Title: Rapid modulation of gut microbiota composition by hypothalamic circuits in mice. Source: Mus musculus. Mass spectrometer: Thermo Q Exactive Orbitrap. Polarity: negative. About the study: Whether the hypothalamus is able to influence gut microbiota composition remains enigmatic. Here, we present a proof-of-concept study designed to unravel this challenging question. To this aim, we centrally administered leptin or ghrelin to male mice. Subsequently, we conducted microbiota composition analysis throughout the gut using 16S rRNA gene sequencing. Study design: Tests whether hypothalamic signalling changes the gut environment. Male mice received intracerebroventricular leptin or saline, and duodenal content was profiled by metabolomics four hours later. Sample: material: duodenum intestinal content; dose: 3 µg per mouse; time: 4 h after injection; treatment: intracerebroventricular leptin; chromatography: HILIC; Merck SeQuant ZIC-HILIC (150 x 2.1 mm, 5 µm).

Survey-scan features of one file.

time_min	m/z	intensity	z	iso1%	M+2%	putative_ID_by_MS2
0.18	61.9883	6.5e6	-	-	-
0.24	91.0044	6.4e7	-	-	-
0.56	91.0044	8.0e7	1	2	-
0.56	80.9753	1.0e6	-	-	-
0.56	126.9372	1.0e6	-	-	-
0.56	68.9958	9.5e5	-	-	-
0.84	465.3053	3.5e7	-	-	-
0.84	265.1478	4.5e6	-	-	-
0.84	293.1787	1.3e6	-	-	-
0.84	467.2993	9.5e5	-	-	-
0.89	327.2333	6.1e6	-	-	-
0.89	325.1846	4.1e6	-	-	-	C18H29O3S-
0.89	303.2331	1.9e6	1	20	-
0.95	399.2758	2.6e6	1	24	-
0.95	313.2386	2.2e6	-	-	-
0.95	423.2756	1.7e6	-	-	-
0.95	295.2281	9.4e5	-	-	-
1.00	453.2864	1.7e7	-	-	-	cholic acid, C24H40O5 [M+HCOO]-
1.00	128.0367	1.3e6	-	-	-
1.06	498.2899	3.0e7	1	27	2
1.06	512.2683	1.4e7	1	26	-	C26H42NO7S-
1.06	149.9956	9.9e6	1	5	-
1.12	277.1226	1.6e6	1	9	-
1.12	126.9372	1.6e6	-	-	-
1.12	313.0994	1.0e6	1	12	32
1.17	340.1186	1.9e6	1	11	3
1.17	121.0308	1.1e6	-	-	-
1.17	148.0450	1.1e6	-	-	-
1.23	221.0128	4.1e6	1	5	-
1.23	451.2699	2.8e6	1	27	-
1.23	125.9301	1.3e6	-	-	-
1.28	182.9895	1.2e8	1	3	-
1.28	228.9944	6.9e7	1	4	1
1.28	437.2912	9.6e6	1	24	4
1.28	61.9883	9.4e6	-	-	-
1.28	514.2839	8.0e6	1	30	3
1.28	391.2854	3.2e6	-	-	-	C24H39O4-
1.28	132.9931	2.1e6	-	-	-
1.28	245.9842	1.6e6	-	-	-
1.28	166.9947	9.7e5	-	-	-
1.34	129.0571	7.3e7	1	7	-
1.34	117.0571	5.9e7	-	-	-
1.34	172.0990	4.1e7	-	-	-
1.34	131.0726	1.1e7	-	-	-
1.34	158.0833	5.0e6	-	-	-
1.34	83.0255	3.9e6	-	-	-
1.34	187.0983	2.6e6	-	-	-
1.34	96.9609	1.3e6	-	-	-
1.39	103.0411	8.0e6	1	4	-
1.39	92.0077	1.7e6	-	-	-
1.39	375.2754	1.1e6	-	-	-
1.45	465.3048	3.1e7	-	-	-
1.45	222.0270	1.9e7	-	-	-
1.45	190.0552	1.5e7	-	-	-
1.45	451.2701	5.3e6	-	-	-	C25H39O7-
1.45	124.9562	2.2e6	-	-	-
1.45	202.1092	2.0e6	-	-	-
1.45	144.0677	1.4e6	-	-	-
1.45	235.0648	1.1e6	-	-	-
1.50	112.9868	2.6e8	1	2	-
1.50	135.9720	5.0e7	1	2	4
1.50	68.9957	1.6e7	-	-	-
1.50	135.0311	5.9e6	-	-	-
1.50	217.0655	4.1e6	-	-	-	C8H13N2O3S-
1.50	89.0227	3.9e6	-	-	-
1.50	91.0290	3.6e6	-	-	-
1.50	296.9811	1.8e6	-	-	-
1.50	351.0543	1.0e6	-	-	-
1.56	130.0521	1.3e7	-	-	-
1.56	385.2232	9.2e6	-	-	-
1.56	273.0200	8.1e6	1	5	-
1.56	453.2853	5.2e6	1	26	4	cholic acid, C24H40O5 [M+HCOO]-
1.56	131.0361	3.6e6	-	-	-
1.56	147.0674	2.7e6	-	-	-
1.56	129.0206	2.7e6	-	-	-
1.56	89.0283	2.2e6	-	-	-
1.56	407.2800	1.6e6	-	-	-
1.56	255.0097	1.5e6	-	-	-
1.61	89.0251	2.7e8	-	-	-
1.61	162.0241	2.6e6	-	-	-
1.67	321.0442	3.8e7	1	16	4
1.67	337.0388	5.4e6	1	17	4
1.67	160.0626	1.4e6	-	-	-
1.67	219.0150	1.2e6	-	-	-
1.67	91.0293	1.2e6	-	-	-
1.67	89.0280	1.1e6	-	-	-
1.67	263.0406	8.7e5	-	-	-
1.72	218.1039	4.6e7	1	9	-
1.72	163.0260	9.2e6	-	-	-
1.72	281.0990	6.1e6	-	-	-
1.72	254.0802	5.6e6	-	-	-
1.72	207.0516	5.3e6	-	-	-
1.72	256.0772	1.6e6	-	-	-
1.72	426.1956	1.6e6	1	26	-
1.72	333.0076	1.1e6	-	-	-
1.83	89.0251	1.1e8	1	5	-
1.83	259.1297	5.1e6	-	-	-
1.83	322.1255	9.9e5	-	-	-
1.88	201.0888	5.9e6	-	-	-
1.88	514.2838	3.3e6	1	26	4
1.88	293.0632	3.1e6	-	-	-
1.88	86.0001	1.4e6	-	-	-
1.88	346.1694	1.3e6	1	18	-
1.94	117.0207	3.6e8	1	5	1
1.94	221.0128	1.5e7	1	5	3
1.94	111.0214	8.6e6	-	-	-
1.94	267.0274	4.2e6	-	-	-
1.94	351.0910	3.5e6	-	-	-	C17H19O6S-
1.94	193.0182	2.5e6	-	-	-
1.94	482.2941	1.9e6	1	30	-
1.94	478.2631	1.3e6	-	-	-
1.94	513.2712	1.2e6	-	-	-
1.94	178.8813	1.1e6	-	-	-
1.99	264.0181	1.2e7	-	-	-
1.99	75.0090	1.0e6	-	-	-
2.04	241.0125	8.5e7	1	8	32
2.04	379.0520	1.4e7	-	-	-
2.04	347.0258	9.3e6	-	-	-
2.04	129.0207	6.1e6	1	5	-
2.04	99.0097	6.1e6	1	4	-
2.04	208.9864	5.2e6	-	-	-
2.04	323.0620	4.1e6	-	-	-
2.04	210.9836	1.6e6	-	-	-
2.10	91.0044	7.4e7	-	-	-
2.10	173.0101	6.7e7	1	6	1
2.10	219.0152	4.5e7	1	7	2
2.10	142.9998	3.2e7	1	5	-
2.10	205.0360	2.9e7	1	7	1
2.10	295.0672	2.4e7	1	10	-
2.10	251.0410	2.4e7	1	9	-
2.10	263.0407	1.4e7	1	9	-
2.10	268.0309	1.4e7	1	8	2
2.10	112.9893	6.7e6	-	-	-
2.10	145.0154	4.9e6	1	6	-
2.10	116.0366	4.1e6	1	4	-
2.10	126.9542	3.2e6	-	-	-
2.10	319.0283	2.9e6	1	12	-
2.10	111.0101	2.4e6	-	-	-
2.10	236.0051	2.4e6	-	-	-
2.10	75.0090	2.0e6	-	-	-
2.10	281.0513	1.9e6	-	-	-
2.10	332.9787	1.7e6	-	-	-
2.10	249.0253	1.3e6	-	-	-
2.10	334.9756	1.2e6	-	-	-
2.10	85.0300	1.1e6	-	-	-
2.10	68.9955	9.7e5	-	-	-
2.15	161.0466	3.0e6	-	-	-	C6H9O5-
2.15	865.5051	9.2e5	1	60	-
2.15	289.0862	9.1e5	-	-	-
2.21	133.0519	1.8e6	-	-	-
2.26	778.5708	1.2e6	1	47	-
2.37	115.0049	6.7e7	1	4	1
2.37	231.0149	1.8e7	1	8	1
2.37	160.0626	1.1e7	1	6	-
2.37	179.0392	5.3e6	1	6	-
2.37	161.0102	2.2e6	1	4	-
2.37	817.5038	1.4e6	1	50	-
2.37	232.0651	1.2e6	1	12	-
2.37	128.9342	9.8e5	-	-	-
2.43	196.9769	6.2e7	1	4	4
2.43	387.2025	1.9e6	1	18	-
2.43	429.2131	1.0e6	1	22	-
2.48	91.0043	7.7e7	-	-	-
2.54	343.1625	3.6e6	1	14	-
2.54	406.1581	2.1e6	-	-	-
2.54	379.1391	1.2e6	-	-	-
2.59	61.9883	1.2e7	-	-	-
2.59	87.0094	7.9e6	1	3	-
2.59	510.2525	6.2e6	1	29	-
2.59	217.0180	5.7e6	1	8	-
2.59	126.9372	5.1e6	1	2	64
2.59	393.0650	3.7e6	1	20	-
2.59	80.9753	3.5e6	-	-	-
2.59	197.0229	3.2e6	-	-	-
2.59	415.1974	2.3e6	1	18	-
2.59	237.0805	2.2e6	1	8	-	C9H17O5S-
2.59	515.2679	2.2e6	1	27	-
2.59	319.0970	1.9e6	-	-	-
2.59	392.1386	1.6e6	1	18	5
2.59	159.0309	1.5e6	-	-	-
2.59	226.9969	1.4e6	1	9	-
2.59	82.9724	1.4e6	-	-	-
2.59	769.5051	1.1e6	1	42	-
2.59	145.0518	1.0e6	-	-	-
2.64	496.2740	4.8e7	1	27	2
2.64	273.0073	1.2e7	1	10	4
2.64	187.0732	4.2e6	1	6	-
2.64	364.1800	3.6e6	1	16	-
2.64	494.2577	3.6e6	1	28	-
2.64	242.9970	1.8e6	-	-	-
2.64	223.0650	1.7e6	-	-	-
2.64	290.1066	1.3e6	-	-	-
2.64	513.2518	1.2e6	-	-	-
2.64	223.0497	1.2e6	-	-	-
2.64	168.0676	1.0e6	-	-	-
2.75	464.3016	1.7e6	1	28	-
2.75	68.9958	1.1e6	-	-	-
2.80	128.0366	3.2e7	1	5	-
2.80	182.0467	4.1e6	1	7	-
2.80	190.0729	9.7e5	-	-	-
